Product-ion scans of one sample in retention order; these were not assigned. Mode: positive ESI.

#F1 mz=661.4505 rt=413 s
TOP (>50%):
661.4498
LOW (<4%):
157.0928,184.8637,495.2600,519.2624,551.3297,659.1995

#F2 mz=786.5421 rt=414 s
TOP (>50%):
786.5421
LOW (<4%):
104.9550,117.0566,184.8633,228.9641,661.4480,661.9468,679.4758,727.1356,748.2248,756.5170,757.0078,757.5190,783.7825

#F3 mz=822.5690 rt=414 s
TOP (>50%):
822.5704
HIGH (15-50%):
786.5408,787.0455
MID (4-15%):
787.5453,788.0471
LOW (<4%):
158.1255,184.8627,467.3054,661.4483,685.4434,690.4692,735.0007,776.2665,820.0547

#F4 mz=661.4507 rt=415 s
TOP (>50%):
661.4504
LOW (<4%):
184.8624,266.8742,268.9837,495.2577,519.2569,551.3303,607.3883,637.4261,640.4300,640.9304,658.7749,659.0991,659.1896

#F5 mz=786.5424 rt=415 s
TOP (>50%):
786.5426
LOW (<4%):
117.0581,157.0915,175.1059,184.8671,228.9628,661.4525,661.9518,749.5094,751.3073,756.5093,772.2700,783.2869,783.5233

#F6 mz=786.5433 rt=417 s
TOP (>50%):
786.5415
LOW (<4%):
156.9221,184.8683,186.9693,228.9671,284.7986,519.2576,661.4481,712.4793,742.9932,772.0258,783.5121,783.7792,784.5247

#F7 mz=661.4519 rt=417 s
TOP (>50%):
661.4511
LOW (<4%):
184.8620,185.8647,186.9693,242.8317,244.9407,266.8712,346.7777,495.2599,519.2548,551.3237,659.1087,659.2001,659.4400

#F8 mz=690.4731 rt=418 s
TOP (>50%):
690.4713
MID (4-15%):
687.4417
LOW (<4%):
104.9574,157.0925,184.8634,215.1387,228.9595,268.9821,346.7757,669.4498,686.4456,688.1140,688.2050,688.4575

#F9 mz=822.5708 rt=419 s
TOP (>50%):
822.5690
HIGH (15-50%):
787.0424
MID (4-15%):
685.4335,786.5366
LOW (<4%):
184.8643,409.2574,409.7587,554.3718,785.5268,786.0311,787.5406,820.2957,820.5427,821.0445

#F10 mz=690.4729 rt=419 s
TOP (>50%):
690.4719
MID (4-15%):
687.4476
LOW (<4%):
104.9573,157.0931,184.8653,228.9622,669.9529,688.1219,688.4478

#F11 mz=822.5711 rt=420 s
TOP (>50%):
822.5710
MID (4-15%):
685.4377,690.4752,776.0159,786.5386,787.0452
LOW (<4%):
104.9538,158.1252,761.5330,766.1810,776.7723,785.5304,820.2936,820.5458

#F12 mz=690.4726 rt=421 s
TOP (>50%):
690.4731
MID (4-15%):
687.4429
LOW (<4%):
157.0934,184.8625,669.4485,686.4402,688.2202,688.4607

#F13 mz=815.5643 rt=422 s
TOP (>50%):
815.5641
LOW (<4%):
186.0974,438.2823,690.4700,772.5213,786.5377,788.0403,797.7862,798.0408,812.3010,812.5461,812.7958,813.0476,813.5525

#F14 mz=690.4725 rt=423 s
TOP (>50%):
690.4726
MID (4-15%):
687.4448
LOW (<4%):
157.0935,184.8623,228.9607,519.2629,686.4410,688.4486

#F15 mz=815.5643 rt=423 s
TOP (>50%):
815.5619
LOW (<4%):
117.0557,184.8638,563.3641,772.0172,780.3157,797.7812,798.0349,798.2892,798.5394,812.5482,812.7868,813.0513,813.7873

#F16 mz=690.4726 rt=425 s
TOP (>50%):
690.4719
HIGH (15-50%):
687.4445
MID (4-15%):
688.4486
LOW (<4%):
157.0919,184.8625,186.9694,196.9688,228.9609,686.4491,687.7818,687.9592,688.1207,688.1971,688.7145

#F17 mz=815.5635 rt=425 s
TOP (>50%):
815.5636
LOW (<4%):
117.0580,184.8630,772.2817,772.5244,797.5397,798.0338,798.2929,812.3011,812.5419,812.7971,813.5532,813.7703,814.0554

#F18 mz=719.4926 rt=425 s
TOP (>50%):
719.4933
MID (4-15%):
717.1445,717.4766
LOW (<4%):
104.9557,157.0963,184.8654,228.9635,266.8748,690.4748,690.9653,716.8082,717.7491,717.8152,717.9836

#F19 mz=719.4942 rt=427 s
TOP (>50%):
719.4935
LOW (<4%):
157.0937,184.8626,186.9682,690.4694,696.4732,699.2172,699.4704,716.8127,717.1452,717.4835,717.7361,717.8090,717.9810

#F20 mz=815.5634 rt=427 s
TOP (>50%):
815.5616
MID (4-15%):
812.8066
LOW (<4%):
184.8645,719.4861,720.9875,776.5244,797.7887,798.0385,812.3030,812.5439,813.0478,813.5291,813.7800,814.0369

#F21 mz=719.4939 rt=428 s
TOP (>50%):
719.4935
LOW (<4%):
157.0938,184.8631,186.9699,228.9629,699.4555,716.8132,717.1414,717.4800,717.5471,717.7325,717.8090,717.9904

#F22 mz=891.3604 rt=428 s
TOP (>50%):
891.3599
HIGH (15-50%):
841.9170,842.2522
MID (4-15%):
415.1331,841.5836,842.5845,842.9175,861.2732
LOW (<4%):
843.2582,845.5759,860.9320,861.5957,888.6057,889.6097

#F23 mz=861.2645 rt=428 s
TOP (>50%):
841.9188,861.2645
HIGH (15-50%):
841.5844,842.2525,842.5864
MID (4-15%):
823.3070,841.2510,842.9231,857.2610,857.5893,858.0589,858.5739,859.0827,859.5851

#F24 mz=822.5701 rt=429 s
TOP (>50%):
822.5714
MID (4-15%):
685.4358,719.9973,749.0217,765.5076,776.5154,787.2745,792.5447,798.2844,799.5213,799.8626,819.5507,819.8932
LOW (<4%):
780.0237

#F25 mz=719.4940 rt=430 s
TOP (>50%):
719.4946
LOW (<4%):
157.0918,184.8617,206.1163,698.9689,699.2213,716.8196,717.1440,717.4786,717.7346,717.8223,717.9764

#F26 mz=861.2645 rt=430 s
TOP (>50%):
841.9169,861.2639
HIGH (15-50%):
841.5825,842.2557,842.5860
MID (4-15%):
823.5577,842.9138,857.2640,857.5991,858.5809,859.5859
LOW (<4%):
799.8689,843.2623,859.0809

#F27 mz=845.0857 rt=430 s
TOP (>50%):
841.5836,841.9182,842.2523
HIGH (15-50%):
842.5872,842.9222,845.0871
MID (4-15%):
843.2535,843.5826

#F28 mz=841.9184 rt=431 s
TOP (>50%):
841.9169
LOW (<4%):
438.2835,748.5146,749.0184,797.5444,797.7897,798.0376,798.2934,798.5374,822.2330,822.5702,822.9047,823.3020,838.5704

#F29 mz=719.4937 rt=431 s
TOP (>50%):
719.4938
LOW (<4%):
104.9566,184.8654,228.9628,346.7772,673.7104,698.4697,698.9583,699.4792,716.7971,717.1441,717.4841,717.7358,717.9823

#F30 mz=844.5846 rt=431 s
TOP (>50%):
841.5828,841.9173,842.2517
HIGH (15-50%):
842.5866,842.9210,844.5840
LOW (<4%):
822.5645

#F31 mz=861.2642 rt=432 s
TOP (>50%):
841.9204,861.2664
HIGH (15-50%):
841.5844,842.2515,842.5878
MID (4-15%):
823.2979,842.9288,857.5857,858.0555,859.5842
LOW (<4%):
380.2360,823.8061,843.2518,857.9308

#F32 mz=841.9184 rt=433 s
TOP (>50%):
841.9181
LOW (<4%):
467.3052,525.3447,748.5197,749.0197,797.7948,798.0436,798.2919,822.2329,822.5672,823.3114,823.8121,838.0737,838.5668

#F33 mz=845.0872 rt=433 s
TOP (>50%):
841.5837,841.9174,842.2518
HIGH (15-50%):
842.5861,842.9218,845.0881
MID (4-15%):
843.2538,843.5811

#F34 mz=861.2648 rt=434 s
TOP (>50%):
841.9182,861.2648
HIGH (15-50%):
841.5829,842.2509,842.5861
MID (4-15%):
842.9218,857.5919,859.5789
LOW (<4%):
770.5280,797.5406,823.3279,823.5624,857.2699,857.8078

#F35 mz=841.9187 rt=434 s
TOP (>50%):
841.9187
LOW (<4%):
467.3043,525.3464,748.5148,749.0165,749.5203,797.7917,798.0433,798.2891,822.5682,823.3046,823.8025,824.0584,838.5601

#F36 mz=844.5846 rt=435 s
TOP (>50%):
841.5853,841.9194,842.2534
HIGH (15-50%):
842.5875,842.9229,844.5861

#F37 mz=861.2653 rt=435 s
TOP (>50%):
841.9187,861.2665
HIGH (15-50%):
841.5861,842.2520,842.5882
MID (4-15%):
812.5452,823.3052,823.5541,842.9186,843.2554,857.2748,857.5950,859.5892
LOW (<4%):
823.8160

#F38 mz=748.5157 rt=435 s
TOP (>50%):
748.5152
LOW (<4%):
157.0927,228.9588,244.9375,519.2578,587.5477,685.4310,706.7269,710.4722,719.4967,732.2440,746.5053,746.7540,747.0027

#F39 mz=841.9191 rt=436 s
TOP (>50%):
841.9186
MID (4-15%):
748.5139
LOW (<4%):
467.3080,554.8704,749.0206,749.5192,797.7883,798.0436,822.2348,822.5812,823.0583,823.5663,823.8047,838.5696

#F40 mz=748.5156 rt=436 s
TOP (>50%):
748.5164
LOW (<4%):
88.0716,157.0914,184.8661,186.9671,519.2572,587.5557,685.4393,727.9968,732.2428,746.4982,746.7421,746.8245,747.0051

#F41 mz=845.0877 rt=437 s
TOP (>50%):
841.5831,841.9176,842.2535
HIGH (15-50%):
842.5868,842.9219,845.0887
MID (4-15%):
843.2557,843.5846

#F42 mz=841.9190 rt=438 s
TOP (>50%):
841.9185
MID (4-15%):
748.5133,749.0167
LOW (<4%):
467.3027,496.3262,525.3488,749.5193,797.5392,797.7902,798.0462,822.5784,824.0554,838.3209,838.5654

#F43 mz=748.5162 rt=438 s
TOP (>50%):
748.5153
LOW (<4%):
88.0731,99.0411,184.8642,519.2620,587.5529,685.4360,707.4766,731.9960,745.4778,746.5137,746.7602,746.8351,747.0140

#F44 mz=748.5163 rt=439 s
TOP (>50%):
748.5153
LOW (<4%):
157.0940,184.8624,186.9685,228.9596,254.9632,519.2559,587.5441,685.4302,686.4414,732.2485,746.5026,746.7537,747.0045

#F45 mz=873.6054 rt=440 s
TOP (>50%):
873.6070
MID (4-15%):
841.5797,841.9162,842.2457,842.5815,842.9253,870.5951,871.0868,871.5961
LOW (<4%):
834.5729,834.8215,870.2650,870.9327,872.0644

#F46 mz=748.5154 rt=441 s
TOP (>50%):
748.5150
MID (4-15%):
685.4384
LOW (<4%):
104.9554,157.0919,184.8622,186.9683,268.9821,519.2558,587.5439,706.7178,732.2492,746.4979,746.7474,747.0087

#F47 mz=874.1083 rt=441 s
TOP (>50%):
874.1072
HIGH (15-50%):
872.5984
MID (4-15%):
834.3169,834.8165,842.5812,842.9189,871.0839,871.2651,871.5911
LOW (<4%):
822.5717,834.0651,843.2610,870.2614,870.8403

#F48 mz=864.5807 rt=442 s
TOP (>50%):
841.9168,861.2648,861.6002
HIGH (15-50%):
841.5832,842.2509,842.5869,860.9311,861.9336,862.2686
MID (4-15%):
777.5400,823.5591,842.9219,860.5863,862.6003

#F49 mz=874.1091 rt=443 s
TOP (>50%):
874.1080
MID (4-15%):
842.2507,842.9183,870.5894,872.5999
LOW (<4%):
175.1059,822.5729,843.2527,851.5829,856.2675,870.8486,870.9370,871.2642,871.3405

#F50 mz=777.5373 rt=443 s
TOP (>50%):
777.5376
MID (4-15%):
775.5244
LOW (<4%):
116.1081,228.9610,721.8207,732.2412,748.5175,749.0293,761.5166,774.8495,775.1927,775.7819,775.8598,776.0219

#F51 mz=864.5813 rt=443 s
TOP (>50%):
841.5842,841.9181,860.9292,861.2662,861.5996
HIGH (15-50%):
842.2537,842.5894,861.9340,862.2691
MID (4-15%):
777.5396,778.0427,842.9206,860.5949,862.6041

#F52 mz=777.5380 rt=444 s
TOP (>50%):
777.5380
MID (4-15%):
776.0322
LOW (<4%):
116.1079,228.9629,268.9839,731.9880,732.7509,735.7609,749.0131,761.5195,774.8557,775.2042,775.5124,775.7899

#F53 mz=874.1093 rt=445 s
TOP (>50%):
874.1085
MID (4-15%):
841.9132,842.2516,842.5821,842.9267,870.8431,871.5984,872.5962
LOW (<4%):
822.5674,841.5875,843.2532,870.5903,870.9420,871.2780

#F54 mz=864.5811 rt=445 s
TOP (>50%):
841.9180,860.9312,861.2659,861.6006
HIGH (15-50%):
841.5855,842.2542,842.5859,861.9344,862.2681
MID (4-15%):
777.5373,778.0400,823.5626,842.9268,862.5983

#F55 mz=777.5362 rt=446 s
TOP (>50%):
777.5373
LOW (<4%):
104.9549,157.0953,186.9687,206.1153,228.9612,732.2383,732.7454,743.7411,774.8522,775.2006,775.5212,775.7716,776.0195

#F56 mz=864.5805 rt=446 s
TOP (>50%):
841.9185,860.9295,861.2657,861.5978
HIGH (15-50%):
777.5375,841.5832,842.2506,842.5855,861.9350,862.2692
MID (4-15%):
778.0339,778.5422,842.9214,862.6019

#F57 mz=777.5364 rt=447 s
TOP (>50%):
777.5343
LOW (<4%):
99.0421,116.1093,157.0921,186.9705,228.9637,519.2557,721.4850,732.4906,736.2701,774.8526,775.1884,775.5129,776.0181

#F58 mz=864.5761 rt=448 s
TOP (>50%):
841.9169,842.2516,860.9298,861.2634,861.5986
HIGH (15-50%):
841.5849,842.5852,861.9339,862.2675
MID (4-15%):
777.5316,778.0389,778.5371,842.9177,862.6013

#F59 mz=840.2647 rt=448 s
TOP (>50%):
797.5375,797.7960,798.0466,837.5696,837.8197,838.2324,838.3098,838.5628
HIGH (15-50%):
496.3266,583.8912,807.0673,823.3046,823.8096,838.0648

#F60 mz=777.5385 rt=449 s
TOP (>50%):
777.5369
MID (4-15%):
775.5303
LOW (<4%):
99.0435,157.0956,228.9611,254.9637,268.9767,735.9863,743.2618,774.8593,775.0497,775.1883,775.8521,776.0240

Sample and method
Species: Paenibacillus
Instrument: impact HD
Sample: time: 96 h; treatment: no additive; medium: BHI; material: bacterial culture extract
Project: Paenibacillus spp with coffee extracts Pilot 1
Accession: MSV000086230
